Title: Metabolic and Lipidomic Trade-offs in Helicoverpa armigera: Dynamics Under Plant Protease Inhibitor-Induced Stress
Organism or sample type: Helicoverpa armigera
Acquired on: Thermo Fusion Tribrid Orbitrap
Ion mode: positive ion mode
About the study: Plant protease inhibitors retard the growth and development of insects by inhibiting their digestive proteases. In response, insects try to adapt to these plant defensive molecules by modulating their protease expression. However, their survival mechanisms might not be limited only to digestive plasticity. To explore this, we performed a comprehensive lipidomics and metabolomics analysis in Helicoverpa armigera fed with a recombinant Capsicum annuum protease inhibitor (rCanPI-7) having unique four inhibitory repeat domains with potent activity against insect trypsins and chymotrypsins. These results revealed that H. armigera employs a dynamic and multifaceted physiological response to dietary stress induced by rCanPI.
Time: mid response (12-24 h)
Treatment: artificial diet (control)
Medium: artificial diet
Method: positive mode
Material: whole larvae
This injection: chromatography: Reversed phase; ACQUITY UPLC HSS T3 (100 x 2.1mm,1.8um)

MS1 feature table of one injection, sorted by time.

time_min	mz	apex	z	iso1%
7.72	665.2611	5.0e4	-	-
7.72	551.4677	4.7e4	1	38
7.75	539.3146	6.9e5	1	32
7.75	942.5478	4.8e5	1	50
7.75	607.3023	3.2e5	1	31
7.75	563.3730	2.5e5	1	27
7.75	295.2632	2.3e5	1	21
7.75	263.2370	2.0e5	1	21
7.75	675.2898	1.8e5	1	35
7.75	397.3831	1.6e5	1	32
7.75	312.2897	1.4e5	1	21
7.75	597.2734	1.0e5	-	-
7.75	551.3018	9.4e4	1	35
7.75	772.5135	8.8e4	-	-
7.75	429.2404	7.0e4	1	29
7.75	512.3954	6.1e4	-	-
7.78	687.5314	1.1e6	1	44
7.78	530.3515	1.2e5	1	31
7.78	279.1592	1.1e5	-	-
7.78	743.2775	9.7e4	-	-
7.78	776.5453	9.5e4	1	49
7.81	326.3418	5.8e4	-	-
7.84	496.3765	2.1e5	1	27
7.84	616.5306	1.6e5	1	43
7.84	437.4468	1.0e5	1	24
7.84	453.3343	8.3e4	1	32
7.87	371.3157	1.0e6	1	23
7.87	814.5601	8.9e5	1	54
7.87	393.2976	4.7e5	1	24
7.87	448.3787	3.3e5	1	31
7.87	470.4571	2.7e5	1	31
7.87	907.5111	1.1e5	1	50
7.87	259.1904	7.9e4	-	-
7.87	811.2649	5.9e4	-	-
7.87	449.3629	5.3e4	-	-
7.87	860.6679	4.3e4	-	-
7.87	552.4029	4.3e4	-	-
7.90	792.5761	4.8e5	1	43
7.90	800.5717	3.0e5	-	-
7.90	828.4821	1.7e5	1	48
7.90	738.5077	1.3e5	1	49
7.90	681.5428	9.1e4	-	-
7.90	966.6319	7.2e4	1	56
7.93	950.6363	5.0e5	1	58
7.93	955.5918	2.2e5	1	65
7.93	754.5028	1.8e5	1	42
7.93	545.3989	1.1e5	1	30
7.93	750.5290	7.0e4	-	-
7.96	567.3808	2.1e5	1	35
7.96	659.5003	8.0e4	-	-
7.96	971.5637	6.6e4	1	71
7.99	368.4252	3.4e5	1	26
7.99	732.5635	6.3e4	1	36
8.02	437.3240	1.0e5	1	25
8.02	801.5749	5.3e4	-	-
8.02	593.3965	4.6e4	-	-
8.05	818.5916	7.8e5	1	48
8.05	633.4846	1.2e5	1	35
8.05	579.4996	7.4e4	1	38
8.05	316.3211	6.8e4	-	-
8.05	762.4949	4.6e4	1	51
8.09	541.3529	6.8e4	-	-
8.09	370.3681	5.5e4	-	-
8.12	770.5343	7.8e4	1	49
8.12	653.5098	5.0e4	-	-
8.12	621.4846	4.1e4	1	37
8.18	442.3530	2.0e5	1	34
8.18	379.3573	1.2e5	1	31
8.18	645.4977	8.1e4	1	34
8.18	401.3394	4.5e4	-	-
8.21	476.3738	9.3e4	-	-
8.21	569.4332	6.6e4	1	41
8.21	502.4107	4.2e4	-	-
8.27	507.3660	6.2e4	-	-
8.30	340.3576	2.4e5	1	24
8.30	551.4255	1.7e5	1	43
8.30	1011.6181	1.4e5	1	89
8.30	568.4282	1.3e5	-	-
8.33	679.5264	9.2e5	1	41
8.33	367.3572	2.8e5	1	26
8.33	732.5632	2.4e5	1	54
8.33	1006.6627	2.0e5	1	85
8.33	685.5161	2.0e5	-	-
8.33	454.4984	1.4e5	-	-
8.33	612.5102	1.3e5	-	-
8.33	566.8892	1.3e5	-	-
8.33	420.8852	9.9e4	-	-
8.33	465.1430	9.8e4	-	-
8.33	389.3393	9.0e4	-	-
8.33	455.5023	8.4e4	-	-
8.33	429.0891	7.6e4	-	-
8.33	503.4094	7.4e4	-	-
8.33	722.5940	6.9e4	1	50
8.33	424.8972	5.6e4	-	-
8.33	1027.5923	5.3e4	1	76
8.33	428.3849	5.1e4	-	-
8.33	1198.0048	4.9e4	-	-
8.33	422.3034	4.1e4	-	-
8.36	454.4621	3.0e5	1	26
8.36	430.9139	2.5e5	-	-
8.36	353.3416	2.3e5	1	34
8.36	484.4405	2.0e5	-	-
8.36	969.4857	1.4e5	1	43
8.36	461.4191	1.3e5	-	-
8.36	498.9019	1.0e5	-	-
8.36	226.9516	9.3e4	-	-
8.36	634.8767	8.2e4	-	-
8.36	488.8723	8.2e4	-	-
8.36	489.8166	7.8e4	-	-
8.36	353.2324	7.5e4	-	-
8.36	770.8526	7.4e4	-	-
8.36	702.8644	6.6e4	-	-
8.36	352.8977	6.4e4	-	-
8.36	556.8601	6.3e4	-	-
8.36	490.4255	6.0e4	-	-
8.36	336.3110	5.6e4	-	-
8.36	429.4053	5.5e4	-	-
8.36	322.2953	5.4e4	-	-
8.36	577.8696	5.3e4	-	-
8.36	447.9037	4.9e4	-	-
8.36	488.4845	4.8e4	-	-
8.36	1059.4545	4.4e4	-	-
8.36	294.2145	4.4e4	-	-
8.39	506.4547	7.1e5	1	34
8.39	485.4547	3.0e5	-	-
8.39	485.4418	1.5e5	-	-
8.39	487.6516	9.9e4	-	-
8.39	481.3267	9.2e4	-	-
8.39	1197.3345	7.9e4	-	-
8.39	375.3236	6.2e4	-	-
8.39	949.5122	5.2e4	-	-
8.39	817.4939	4.4e4	-	-
8.42	484.4570	9.0e5	1	34
8.42	671.4867	6.7e5	1	43
8.42	586.4686	7.7e4	-	-
8.42	445.2884	7.4e4	-	-
8.42	992.7417	5.4e4	-	-
8.42	693.5425	5.3e4	-	-
8.42	687.4606	4.9e4	-	-
8.45	637.4421	9.8e5	1	41
8.45	460.4155	4.1e5	-	-
8.45	595.4945	3.8e5	1	42
8.45	638.5361	3.3e5	1	32
8.45	484.4467	2.9e5	-	-
8.45	737.5186	2.6e5	-	-
8.45	840.5742	2.5e5	-	-
8.45	818.5320	2.3e5	1	35
8.45	631.4344	2.3e5	1	42
8.45	637.5161	1.8e5	1	47
8.45	621.4710	1.2e5	-	-
8.45	484.5057	1.2e5	-	-
8.45	723.4910	1.2e5	-	-
8.45	577.4452	1.1e5	-	-
8.45	705.4301	9.4e4	-	-
8.45	462.3949	9.1e4	-	-
8.45	545.4188	8.9e4	-	-
8.45	484.4361	8.8e4	-	-
8.45	423.3041	8.4e4	-	-
8.45	631.4545	8.0e4	-	-
8.45	607.4558	8.0e4	-	-
8.45	425.3780	7.6e4	-	-
8.45	572.4884	7.0e4	-	-
8.45	635.4271	7.0e4	-	-
8.45	587.4284	6.7e4	-	-
8.45	687.4817	5.3e4	-	-
8.45	652.5155	5.2e4	-	-
8.45	407.3681	4.6e4	-	-
8.45	546.8318	4.4e4	-	-
8.45	645.4712	4.3e4	-	-
8.49	591.4604	1.1e6	1	38
8.49	763.5341	1.1e6	1	56
8.49	727.5242	9.7e5	1	50
8.49	758.5791	9.2e5	1	50
8.49	703.5246	8.6e5	1	44
8.49	487.4818	6.4e5	-	-
8.49	593.4784	5.9e5	1	40
8.49	613.4440	5.8e5	1	43
8.49	608.4891	5.8e5	1	37
8.49	745.5235	5.1e5	1	37
8.49	785.5160	4.9e5	-	-
8.49	701.5088	4.5e5	1	43
8.49	822.5640	4.4e5	1	61
8.49	597.4497	4.4e5	1	41
8.49	639.4587	4.1e5	1	53
8.49	937.5811	3.7e5	1	62
8.49	749.5056	3.5e5	1	55
8.49	1098.8343	3.5e5	1	71
8.49	804.5525	3.4e5	1	45
8.49	794.5918	3.1e5	1	34
8.49	780.5536	2.8e5	1	52
8.49	725.5070	2.8e5	1	46
8.49	730.5436	2.6e5	-	-
8.49	589.4445	2.4e5	1	39
8.49	740.5682	2.3e5	1	46
8.49	751.5224	2.0e5	-	-
8.49	312.3262	1.9e5	-	-
8.49	700.4918	1.8e5	-	-
8.49	660.4267	1.6e5	1	38
8.49	752.5256	1.6e5	-	-
8.49	948.5071	1.5e5	-	-
